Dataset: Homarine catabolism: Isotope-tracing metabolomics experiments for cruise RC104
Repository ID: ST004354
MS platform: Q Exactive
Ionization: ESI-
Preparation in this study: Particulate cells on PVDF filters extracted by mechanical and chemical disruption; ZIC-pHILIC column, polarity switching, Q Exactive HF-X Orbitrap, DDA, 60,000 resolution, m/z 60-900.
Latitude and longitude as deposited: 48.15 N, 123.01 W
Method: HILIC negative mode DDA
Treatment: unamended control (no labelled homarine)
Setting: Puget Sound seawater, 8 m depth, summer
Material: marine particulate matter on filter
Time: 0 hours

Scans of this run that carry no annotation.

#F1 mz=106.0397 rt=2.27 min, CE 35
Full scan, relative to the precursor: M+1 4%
59.9953:2|64.0180:8|65.0133:14|106.0398:100

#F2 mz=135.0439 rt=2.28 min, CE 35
53.9730:7|60.0766:6|61.9197:7|62.0546:6|65.0021:7|65.0135:7|67.0288:7|69.0817:6|74.0374:6|75.0076:8|80.9106:7|86.8698:7|91.0540:19|100.0997:6|107.0489:11|129.8302:7|135.0440:100

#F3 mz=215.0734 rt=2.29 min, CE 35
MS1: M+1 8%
59.0126:3|65.9570:11|66.9648:20|85.0282:1|92.0493:2|93.0438:1|93.0526:4|116.0703:1|125.0959:6|138.0385:3|139.0419:2|142.9962:4|143.9996:5|144.0078:4|147.0998:8|149.1154:13|158.0073:2|159.0107:3|171.1019:1|171.1495:1|187.0968:2|215.0734:100

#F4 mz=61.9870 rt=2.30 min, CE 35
60.9919:1|61.9871:100|61.9951:35

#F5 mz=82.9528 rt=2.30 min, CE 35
66.9579:6|82.9529:100

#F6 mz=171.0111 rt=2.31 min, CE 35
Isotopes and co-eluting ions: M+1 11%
65.0133:1|79.9561:9|96.9588:2|105.0444:1|107.0490:10|109.0648:1|127.0754:2|127.1117:1|144.0557:1|153.0912:1|171.0112:100

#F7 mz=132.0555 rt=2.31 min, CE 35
53.0698:11|64.0179:12|65.9189:10|67.0289:69|71.9934:10|77.0131:23|81.0445:16|86.0681:13|91.0289:95|92.9998:14|105.0444:38|132.0556:100

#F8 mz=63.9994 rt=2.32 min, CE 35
62.3036:3|63.9994:100

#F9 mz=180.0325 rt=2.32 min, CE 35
62.9539:6|64.0790:7|71.9805:9|74.9926:38|79.9561:100|102.0189:7|116.0706:48|136.0392:15|140.9644:22|158.9754:11|180.0329:69

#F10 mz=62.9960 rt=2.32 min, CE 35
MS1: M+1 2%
60.9919:1|62.9961:100

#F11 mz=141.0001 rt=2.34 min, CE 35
63.9612:32|74.9926:100|78.9438:8|79.0015:8|93.0333:8|97.0647:11|98.9545:16|141.0005:53

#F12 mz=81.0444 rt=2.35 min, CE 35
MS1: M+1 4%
60.9240:1|64.0180:5|65.0133:20|81.0445:100

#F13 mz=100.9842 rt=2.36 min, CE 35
56.9945:100|60.9714:10|60.9919:43|84.9500:12

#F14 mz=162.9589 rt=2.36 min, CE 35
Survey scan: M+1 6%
56.9945:100|79.9560:3|82.0397:3|98.9301:2|119.0490:26|120.0440:2|121.0507:16|122.9663:43|135.0440:3|136.0504:4|140.9770:28|162.9590:10

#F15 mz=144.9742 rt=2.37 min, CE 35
55.9025:13|60.0007:15|65.0133:14|99.0075:13|99.0803:34|100.9247:14|118.0398:100|144.9766:21

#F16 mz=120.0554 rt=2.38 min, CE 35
58.0720:3|64.8971:3|68.9970:4|93.0331:4|120.0555:100

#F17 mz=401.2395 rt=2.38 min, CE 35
61.9871:100|69.0335:2|71.0124:3|121.0283:10|130.0863:2|181.0648:4|188.9388:12|200.8499:2|206.9491:5|225.0542:3|228.2655:2|229.9259:2|294.9036:7|312.9147:4|339.0802:2|356.9041:3|357.2071:14|366.9980:3|401.2415:3

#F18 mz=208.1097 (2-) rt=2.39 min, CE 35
61.9871:9|71.0126:21|111.0803:8|115.0024:23|121.0283:18|125.0960:5|167.1067:2|186.1147:100|186.6163:21|187.0969:4|195.1201:4|208.1099:96|259.1704:3|300.2055:2|301.2168:29|302.2206:5|313.2170:20|314.2215:2|327.2324:3|328.2408:4|329.1761:3|398.2100:4

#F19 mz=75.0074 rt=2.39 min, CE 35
57.2406:2|59.0629:2|59.9660:100|75.0074:52

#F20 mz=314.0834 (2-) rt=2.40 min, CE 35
61.9871:7|73.0282:7|75.0440:2|79.9561:2|81.0334:2|85.0282:3|96.9588:100|97.0283:3|125.0233:2|141.0182:7|216.9211:5|314.0844:25|531.2086:8|532.2132:2

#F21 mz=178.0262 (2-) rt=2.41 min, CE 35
56.9945:13|65.9970:16|80.9154:16|90.9846:15|107.0489:21|120.0203:53|121.0283:16|123.6302:14|134.0316:100|134.0598:19|135.0439:56|136.0154:58|136.0504:18|137.0232:16|152.0104:72|153.1955:13|156.9203:15|167.0491:14|196.0369:15|216.2442:15|218.5875:58|271.3785:19

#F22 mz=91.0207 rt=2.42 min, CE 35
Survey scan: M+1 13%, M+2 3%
50.0024:5|59.9661:14|74.9895:100|75.9610:11|76.9687:2|91.0208:40

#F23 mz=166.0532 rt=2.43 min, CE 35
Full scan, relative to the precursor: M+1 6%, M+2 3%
79.9561:45|80.9639:4|166.0534:100

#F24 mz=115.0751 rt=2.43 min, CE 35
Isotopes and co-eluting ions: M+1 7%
71.0126:5|71.0490:5|73.0395:7|74.9926:4|89.8941:3|97.9300:8|115.0752:100

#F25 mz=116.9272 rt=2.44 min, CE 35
60.9918:1|71.0490:1|73.0283:1|90.0084:2|99.9245:19|116.9273:100

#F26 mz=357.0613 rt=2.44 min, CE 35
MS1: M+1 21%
61.9871:5|121.0283:100|166.0534:3|181.0652:6|225.0554:7|313.0720:8|357.0616:45

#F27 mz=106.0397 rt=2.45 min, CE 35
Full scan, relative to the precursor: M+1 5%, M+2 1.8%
59.9952:2|64.0180:10|65.0132:13|79.0997:1|103.9557:1|106.0398:100

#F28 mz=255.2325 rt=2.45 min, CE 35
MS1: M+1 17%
219.9940:1|255.2326:100

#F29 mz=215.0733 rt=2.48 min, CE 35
59.0126:1|63.9611:1|64.9690:1|65.9570:10|66.9648:23|92.0493:2|93.0526:3|136.0227:1|138.0384:2|139.0417:2|142.9962:3|143.9999:5|144.0079:5|147.0998:7|148.9613:1|149.1154:14|158.0071:1|159.0108:2|171.0189:1|171.1013:1|172.0030:1|215.0735:100

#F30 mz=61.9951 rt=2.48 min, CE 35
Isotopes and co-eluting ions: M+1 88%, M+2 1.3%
60.9919:1|61.9871:100|61.9952:39

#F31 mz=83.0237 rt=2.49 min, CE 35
66.9579:22|83.0238:100

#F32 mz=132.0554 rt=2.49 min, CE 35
50.0023:4|63.8835:4|64.0180:8|65.0133:15|67.0289:78|77.0133:6|81.0445:25|91.0289:100|93.0001:7|105.0447:28|132.0556:85

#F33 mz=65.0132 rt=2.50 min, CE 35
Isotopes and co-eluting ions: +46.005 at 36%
64.0055:2|64.9691:1|65.0133:100

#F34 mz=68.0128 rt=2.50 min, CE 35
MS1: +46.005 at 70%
50.0024:39|53.7271:1|56.8837:1|65.9973:3|68.0129:100

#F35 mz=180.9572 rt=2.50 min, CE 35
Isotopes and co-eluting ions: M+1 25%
74.9925:100|78.9577:3|137.0599:2|140.9645:47|158.9751:15|180.9573:5

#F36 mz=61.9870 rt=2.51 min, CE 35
60.9919:1|61.9871:100|61.9952:40

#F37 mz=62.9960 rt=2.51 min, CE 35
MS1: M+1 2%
62.9961:100

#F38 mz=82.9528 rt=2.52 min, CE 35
66.9580:6|82.9529:100

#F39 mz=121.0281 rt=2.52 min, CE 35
65.9973:21|71.0051:3|72.0714:4|93.0333:18|94.0397:3|94.9916:4|121.0284:100

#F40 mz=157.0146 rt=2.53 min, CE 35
65.0133:4|74.9924:4|78.9720:5|79.9800:5|89.0133:2|90.9700:42|91.0291:2|92.0493:13|93.0526:52|93.9592:1|111.0806:1|113.0595:4|115.0290:4|116.9273:2|130.0398:17|134.9720:2|157.0151:100

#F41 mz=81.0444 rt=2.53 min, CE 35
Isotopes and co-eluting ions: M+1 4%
64.0180:5|65.0133:18|74.8867:1|81.0445:100

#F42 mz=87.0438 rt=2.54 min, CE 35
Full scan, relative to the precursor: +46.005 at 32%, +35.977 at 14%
69.0420:3|72.6545:3|82.5570:3|87.0439:100

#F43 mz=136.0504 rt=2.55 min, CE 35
52.0121:15|63.9613:21|64.9690:17|65.0134:19|65.9973:26|67.0289:22|81.0444:26|93.0333:19|95.0238:38|96.0317:42|106.0398:22|108.0559:18|109.0395:33|118.0398:47|120.0070:16|136.0508:100

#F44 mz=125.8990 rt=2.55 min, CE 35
82.9451:2|95.8646:2|112.9726:2|125.8987:100

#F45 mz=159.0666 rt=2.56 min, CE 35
60.9469:3|61.9871:9|62.0003:3|65.0132:14|69.9902:3|71.0490:4|74.9925:10|78.9176:100|91.0290:3|93.0526:10|97.0648:6|106.0398:12|113.0958:7|115.0752:11|118.0397:8|118.9409:42|119.0477:8|132.0557:18|136.9514:5|141.0178:3|144.0430:4|159.0663:26

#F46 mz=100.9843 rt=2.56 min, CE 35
53.0042:8|56.9946:100|58.0286:20|60.9918:57|74.9926:28

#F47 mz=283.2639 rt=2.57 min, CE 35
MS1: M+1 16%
283.2640:100

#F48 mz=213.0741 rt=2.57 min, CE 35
63.9612:11|64.9690:22|65.9684:1|66.9648:1|92.0493:3|93.0333:1|93.0526:3|136.0427:3|137.0462:2|141.0005:4|142.0040:5|146.0963:1|147.0998:8|148.1122:1|149.1154:12|156.0115:2|157.0151:2|213.0779:100

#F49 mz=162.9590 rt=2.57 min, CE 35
56.9945:100|82.0397:2|119.0490:2|121.0508:13|122.9663:43|136.0503:4|140.9770:26|162.9592:8

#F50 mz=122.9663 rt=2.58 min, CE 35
56.9945:96|58.0286:23|59.9841:34|64.0180:16|81.0446:100|82.0286:37

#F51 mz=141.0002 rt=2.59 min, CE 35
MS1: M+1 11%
63.9612:21|67.0578:3|72.0534:4|72.0584:4|74.9925:100|87.9428:3|98.9546:5|141.0005:22

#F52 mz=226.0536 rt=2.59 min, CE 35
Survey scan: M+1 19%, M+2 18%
51.0798:3|57.0333:95|61.9871:11|63.9611:7|64.9690:5|78.8774:4|92.0493:8|93.0333:3|108.9769:3|141.0005:26|156.0115:100|219.1637:12|226.0538:54

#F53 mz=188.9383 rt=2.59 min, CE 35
56.9945:96|59.9841:15|82.9528:3|85.0082:3|105.0145:6|106.0398:2|128.9983:2|147.0665:2|162.9593:4|188.9386:100

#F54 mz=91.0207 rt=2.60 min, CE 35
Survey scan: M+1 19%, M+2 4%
50.0024:24|59.9660:15|64.0180:6|74.9895:100|75.9609:15|91.0208:57

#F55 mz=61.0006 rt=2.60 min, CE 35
60.9918:100

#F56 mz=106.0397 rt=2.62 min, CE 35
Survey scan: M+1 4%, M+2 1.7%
59.9953:1|64.0180:11|65.0132:15|72.9495:1|79.0290:1|106.0398:100

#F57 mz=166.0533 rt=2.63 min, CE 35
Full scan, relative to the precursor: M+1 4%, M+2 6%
79.9561:46|80.9639:4|166.0534:100

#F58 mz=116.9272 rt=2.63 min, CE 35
71.0490:1|73.0282:1|90.0085:1|99.9246:21|116.9274:100

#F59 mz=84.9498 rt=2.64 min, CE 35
68.9550:4|84.9499:100

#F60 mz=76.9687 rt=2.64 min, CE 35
59.9660:3|59.9840:8|76.9688:100

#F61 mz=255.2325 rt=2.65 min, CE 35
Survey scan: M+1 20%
255.2327:100

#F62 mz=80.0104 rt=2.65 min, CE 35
53.1100:50|61.9694:100|63.9612:68|64.4030:52|68.3627:58|72.1525:61|75.4096:57

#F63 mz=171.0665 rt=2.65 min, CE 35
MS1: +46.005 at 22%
59.0125:9|60.0441:8|65.0133:35|65.9936:8|69.0880:7|71.9460:9|79.9561:16|89.0133:23|96.9588:63|105.0445:22|107.0490:10|127.0751:43|127.1120:16|130.0401:19|144.0559:51|153.1019:9|153.9959:10|171.0666:100
